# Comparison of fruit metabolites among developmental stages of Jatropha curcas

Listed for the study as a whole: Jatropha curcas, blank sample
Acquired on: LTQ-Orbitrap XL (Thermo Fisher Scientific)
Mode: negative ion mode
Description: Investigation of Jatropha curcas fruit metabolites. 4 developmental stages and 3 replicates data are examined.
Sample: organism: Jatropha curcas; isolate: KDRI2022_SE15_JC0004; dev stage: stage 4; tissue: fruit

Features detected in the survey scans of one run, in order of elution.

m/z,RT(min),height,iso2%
101.024,5.26,1.4e5,-
308.977,5.26,1.2e5,-
302.923,5.28,5.0e5,-
460.905,5.28,4.4e5,-
516.023,5.28,3.3e5,-
416.089,5.28,2.8e5,-
304.920,5.28,2.8e5,-
599.985,5.28,2.4e5,-
348.895,5.28,2.1e5,-
264.934,5.28,2.0e5,-
386.884,5.28,2.0e5,-
444.931,5.28,1.7e5,-
286.949,5.28,1.5e5,-
388.881,5.28,1.3e5,-
288.946,5.28,8.9e4,-
399.045,5.28,8.5e4,-
180.973,5.28,8.4e4,-
470.845,5.31,9.7e4,-
248.908,5.34,5.5e5,-
164.947,5.34,5.1e5,-
484.024,5.34,2.2e5,-
348.844,5.34,2.0e5,-
446.069,5.34,1.5e5,-
370.825,5.37,6.7e5,-
454.786,5.37,5.5e5,-
304.836,5.37,5.3e5,-
388.798,5.37,5.0e5,-
644.639,5.37,4.3e5,-
538.748,5.37,4.2e5,-
556.720,5.37,4.1e5,-
472.759,5.37,4.0e5,-
622.709,5.37,4.0e5,-
266.880,5.37,3.8e5,-
182.919,5.37,3.4e5,-
728.600,5.37,3.3e5,-
812.561,5.37,2.8e5,-
624.706,5.37,1.8e5,-
456.785,5.37,1.7e5,-
540.746,5.37,1.6e5,-
708.668,5.37,1.5e5,-
218.877,5.37,1.5e5,-
638.683,5.40,7.3e5,-
722.644,5.40,6.2e5,-
640.681,5.40,4.4e5,-
806.605,5.40,4.0e5,-
724.642,5.40,3.4e5,-
890.566,5.40,3.1e5,-
706.670,5.40,3.1e5,-
808.603,5.40,2.8e5,-
958.554,5.40,2.6e5,-
790.631,5.40,2.4e5,-
976.525,5.40,2.3e5,-
1060.487,5.40,2.3e5,-
874.593,5.40,2.1e5,-
1128.475,5.40,1.9e5,-
1044.513,5.40,1.9e5,-
1042.519,5.40,1.6e5,-
960.552,5.40,1.6e5,-
792.629,5.40,1.6e5,-
1126.476,5.40,1.5e5,-
876.591,5.40,1.5e5,-
754.662,5.40,1.2e5,-
858.619,5.40,7.7e4,-
128.962,5.43,1.9e5,-
600.779,5.43,1.9e5,-
516.817,5.43,1.8e5,-
684.740,5.43,1.7e5,-
762.648,5.43,1.5e5,-
838.622,5.43,1.3e5,-
1022.583,5.43,9.1e4,-
854.660,5.43,8.6e4,-
1054.531,5.46,6.6e5,29
952.598,5.46,4.4e5,97
1038.556,5.46,4.2e5,-
674.707,5.46,4.0e5,-
1136.494,5.46,3.9e5,96
793.661,5.46,3.9e5,-
709.700,5.46,3.8e5,-
450.828,5.46,3.7e5,-
758.668,5.46,3.6e5,-
1036.558,5.46,3.5e5,-
751.680,5.46,3.3e5,-
666.720,5.46,3.0e5,-
961.582,5.46,3.0e5,-
1122.517,5.46,2.9e5,-
877.622,5.46,2.7e5,-
878.622,5.46,2.6e5,-
552.761,5.46,2.6e5,-
834.642,5.46,2.4e5,-
920.602,5.46,2.4e5,-
792.662,5.46,2.3e5,-
972.568,5.46,2.3e5,-
1120.519,5.46,2.1e5,-
1087.525,5.46,1.8e5,-
1206.479,5.46,1.8e5,-
432.856,5.46,1.6e5,-
827.654,5.46,1.6e5,-
852.662,5.46,1.5e5,-
742.695,5.46,1.5e5,-
624.740,5.46,1.5e5,-
1213.465,5.46,1.5e5,-
768.701,5.46,1.4e5,-
1164.498,5.46,1.3e5,-
1140.492,5.46,1.3e5,-
743.694,5.46,1.3e5,-
872.632,5.46,1.3e5,-
936.624,5.46,1.2e5,-
912.615,5.46,1.2e5,-
625.739,5.46,1.2e5,-
1306.416,5.46,1.2e5,-
911.616,5.46,1.1e5,-
826.656,5.46,1.1e5,-
802.150,5.46,1.1e5,-
1290.440,5.46,1.1e5,-
956.592,5.46,1.0e5,-
683.947,5.46,1.0e5,-
1256.445,5.46,9.6e4,-
759.170,5.46,9.2e4,-
996.576,5.46,7.5e4,-
1052.532,5.49,5.7e5,-
759.667,5.49,4.6e5,-
603.002,5.49,4.2e5,-
675.706,5.49,3.4e5,-
843.629,5.49,3.4e5,-
842.629,5.49,3.0e5,-
708.701,5.49,3.0e5,-
636.722,5.49,2.9e5,-
835.642,5.49,2.9e5,-
804.644,5.49,2.8e5,-
750.681,5.49,2.7e5,-
720.683,5.49,2.6e5,-
927.590,5.49,2.5e5,-
1222.453,5.49,2.4e5,-
468.800,5.49,2.3e5,-
919.602,5.49,2.3e5,-
667.719,5.49,2.2e5,-
1011.551,5.49,2.2e5,-
384.839,5.49,2.1e5,-
876.623,5.49,2.1e5,-
1003.564,5.49,2.1e5,-
1045.544,5.49,2.0e5,-
282.906,5.49,1.8e5,-
1220.455,5.49,1.7e5,-
926.591,5.49,1.6e5,-
1129.507,5.49,1.5e5,42
1095.512,5.49,1.4e5,-
1171.486,5.49,1.3e5,-
1002.563,5.49,1.2e5,-
1180.473,5.49,1.1e5,-
1010.552,5.49,1.0e5,-
788.670,5.49,1.0e5,-
718.189,5.49,1.0e5,-
658.733,5.49,9.8e4,-
1124.517,5.49,9.5e4,-
836.143,5.49,7.7e4,-
426.944,5.52,5.6e5,-
333.059,5.52,5.5e5,-
342.983,5.52,5.0e5,-
510.905,5.52,3.9e5,-
632.822,5.52,2.9e5,-
594.867,5.52,2.7e5,-
888.605,5.52,2.5e5,-
716.783,5.52,2.3e5,-
300.878,5.52,1.4e5,-
704.709,5.52,8.4e4,-
1058.498,5.55,2.8e5,-
1182.413,5.55,1.8e5,-
1180.414,5.55,1.6e5,-
930.571,5.55,1.6e5,-
846.609,5.55,1.4e5,-
889.590,5.55,9.9e4,-
1057.513,5.55,9.4e4,-
805.629,5.55,7.8e4,-
128.964,5.55,7.5e4,-
806.615,5.57,7.1e5,-
724.651,5.57,6.2e5,-
684.698,5.57,5.0e5,-
602.734,5.57,4.8e5,-
808.613,5.57,4.7e5,-
890.576,5.57,4.7e5,-
640.690,5.57,4.5e5,-
416.840,5.57,3.9e5,-
892.574,5.57,3.6e5,-
332.879,5.57,3.6e5,-
706.679,5.57,3.4e5,-
686.696,5.57,3.2e5,-
556.729,5.57,3.0e5,-
622.718,5.57,2.8e5,-
500.801,5.57,2.8e5,-
1060.496,5.57,2.7e5,-
976.534,5.57,2.6e5,-
974.535,5.57,2.6e5,-
944.546,5.57,2.5e5,-
665.677,5.57,2.3e5,-
584.762,5.57,2.0e5,-
1144.457,5.57,1.5e5,-
1142.454,5.57,1.5e5,-
454.795,5.57,1.5e5,-
978.531,5.57,9.2e4,-
774.625,5.60,6.9e5,-
518.773,5.60,6.5e5,-
386.809,5.60,5.8e5,-
182.929,5.60,5.6e5,-
776.623,5.60,4.6e5,-
310.897,5.60,3.7e5,-
302.848,5.60,3.6e5,-
226.936,5.60,2.4e5,-
338.824,5.63,4.5e5,-
706.659,5.63,3.4e5,-
790.620,5.63,2.7e5,-
128.961,5.63,2.4e5,-
794.609,5.63,1.2e5,-
1050.468,5.63,9.2e4,-
540.734,5.66,6.9e5,-
622.698,5.66,6.7e5,-
624.695,5.66,5.3e5,-
630.709,5.66,5.0e5,-
530.706,5.66,4.0e5,-
708.656,5.66,4.0e5,-
548.748,5.66,3.5e5,-
714.672,5.66,3.2e5,-
254.863,5.66,3.2e5,-
458.771,5.66,2.7e5,-
698.628,5.66,2.6e5,-
696.632,5.66,2.0e5,-
392.843,5.66,1.7e5,-
716.667,5.66,1.7e5,-
308.882,5.66,1.3e5,-
514.759,5.66,9.1e4,-
294.866,5.69,5.9e5,-
192.863,5.69,5.5e5,-
442.731,5.69,3.9e5,-
422.817,5.69,3.4e5,-
309.022,5.69,2.1e5,-
628.693,5.69,2.0e5,-
532.705,5.69,1.5e5,-
298.994,5.72,3.4e5,-
182.834,5.72,2.4e5,-
428.851,5.72,1.7e5,-
418.913,5.75,7.1e5,-
546.773,5.75,6.8e5,-
310.785,5.75,6.6e5,-
238.850,5.75,6.1e5,-
312.782,5.75,5.8e5,-
440.733,5.75,5.7e5,-
364.895,5.75,5.6e5,-
362.897,5.75,5.3e5,-
170.902,5.75,2.8e5,-
184.831,5.75,2.5e5,-
496.749,5.75,2.3e5,-
426.804,5.75,1.7e5,-
112.896,5.75,1.5e5,-
131.046,5.75,1.3e5,-
428.801,5.75,1.0e5,-
342.984,5.78,6.4e5,-
470.934,5.78,6.2e5,-
420.820,5.78,6.2e5,-
292.869,5.78,5.3e5,-
472.932,5.78,2.6e5,-
350.965,5.78,2.3e5,-
197.022,5.78,1.7e5,-
344.981,5.78,1.7e5,-
712.769,5.78,1.2e5,-
205.962,5.78,1.2e5,-
216.934,5.78,1.2e5,-
384.078,5.78,1.1e5,-
478.916,5.78,1.1e5,-
221.041,5.78,8.0e4,-
259.981,5.81,7.2e5,-
608.773,5.81,6.6e5,-
524.953,5.81,5.5e5,11
736.724,5.81,4.6e5,-
387.932,5.81,3.3e5,-
864.675,5.81,2.9e5,-
200.965,5.81,2.5e5,-
515.882,5.81,2.4e5,-
738.722,5.81,2.0e5,-
456.867,5.81,1.9e5,-
698.768,5.81,1.8e5,-
610.770,5.81,1.8e5,-
328.916,5.81,1.6e5,-
584.818,5.81,1.6e5,-
188.944,5.81,1.1e5,-
330.892,5.81,1.0e5,-
318.970,5.81,9.2e4,-
254.938,5.81,8.0e4,-
480.822,5.83,6.7e5,-
570.817,5.83,5.3e5,-
352.871,5.83,4.9e5,-
222.025,5.83,4.1e5,-
578.799,5.83,3.1e5,-
202.941,5.83,2.7e5,-
259.022,5.83,2.6e5,-
144.954,5.83,2.1e5,-
230.007,5.83,1.7e5,-
444.864,5.83,1.6e5,-
359.845,5.83,1.3e5,-
386.973,5.83,1.3e5,-
482.820,5.83,1.3e5,-
357.958,5.83,1.2e5,-
559.054,5.83,1.1e5,-
616.754,5.83,1.1e5,-
485.908,5.83,1.1e5,-
919.314,5.83,9.7e4,-
360.853,5.83,9.3e4,-
378.992,5.83,8.6e4,-
514.924,5.83,7.7e4,-
322.897,5.86,5.9e5,-
145.062,5.86,5.5e5,-
194.946,5.86,5.1e5,-
134.993,5.86,4.8e5,-
231.894,5.86,4.2e5,-
450.848,5.86,4.1e5,-
438.097,5.86,4.0e5,-
181.038,5.86,3.4e5,-
445.082,5.86,3.3e5,-
132.946,5.86,3.1e5,-
276.960,5.86,2.5e5,-
349.017,5.86,2.2e5,-
284.941,5.86,2.1e5,-
341.036,5.86,1.2e5,-
614.984,5.86,1.2e5,-
488.804,5.86,1.2e5,-
703.383,5.86,1.1e5,-
343.051,5.86,1.1e5,-
483.038,5.86,1.1e5,-
134.943,5.86,1.1e5,-
607.135,5.86,1.0e5,-
200.980,5.86,1.0e5,-
110.985,5.86,9.3e4,-
453.064,5.86,9.0e4,-
152.996,5.86,8.1e4,-
142.975,5.89,7.1e5,-
307.007,5.89,6.4e5,-
299.025,5.89,6.3e5,-
565.046,5.89,4.6e5,-
464.932,5.89,4.0e5,-
400.004,5.89,3.1e5,-
434.957,5.89,2.5e5,-
243.038,5.89,2.2e5,-
340.088,5.89,1.8e5,-
253.056,5.89,1.1e5,-
517.140,5.89,1.1e5,-
308.957,5.89,1.0e5,-
447.098,5.89,1.0e5,-
310.954,5.89,7.7e4,-
452.117,5.92,5.5e5,-
404.983,5.92,3.6e5,-
323.002,5.92,3.6e5,-
305.064,5.92,3.4e5,-
419.067,5.92,3.3e5,-
371.082,5.92,3.2e5,-
412.965,5.92,2.4e5,-
133.014,5.92,1.7e5,-
367.064,5.92,1.6e5,-
402.125,5.92,1.5e5,-
220.032,5.92,1.4e5,-
307.061,5.92,1.4e5,-
446.079,5.92,1.3e5,-
476.052,5.92,1.2e5,-
275.053,5.95,6.5e5,-
191.020,5.95,5.6e5,-
578.161,5.95,3.1e5,-
405.088,5.95,2.9e5,-
312.093,5.95,2.6e5,-
400.095,5.95,2.4e5,-
277.050,5.95,2.4e5,-
460.098,5.95,2.4e5,-
469.028,5.95,2.2e5,-
290.064,5.95,2.0e5,-
360.994,5.95,1.8e5,-
427.049,5.95,1.8e5,-
471.025,5.95,1.8e5,-
293.027,5.95,1.7e5,-
273.012,5.95,1.2e5,-
244.022,5.95,1.0e5,-
325.125,5.97,6.0e5,-
174.046,5.97,4.7e5,-
408.127,5.97,4.5e5,16
391.109,5.97,4.3e5,-
356.106,5.97,4.0e5,-
457.095,5.97,3.8e5,-
176.043,5.97,3.1e5,-
416.109,5.97,2.3e5,-
230.061,5.97,2.0e5,-
236.046,5.97,1.8e5,-
325.077,5.97,1.6e5,-
333.059,5.97,1.4e5,-
588.190,5.97,1.4e5,-
388.145,5.97,1.4e5,-
430.156,5.97,1.3e5,-
557.232,5.97,1.3e5,-
273.997,5.97,1.3e5,-
539.137,5.97,1.2e5,-
334.127,5.97,1.0e5,-
358.103,5.97,8.0e4,-
285.046,6.00,6.4e5,-
258.982,6.00,3.5e5,-
492.192,6.00,2.1e5,-
285.122,6.00,2.0e5,-
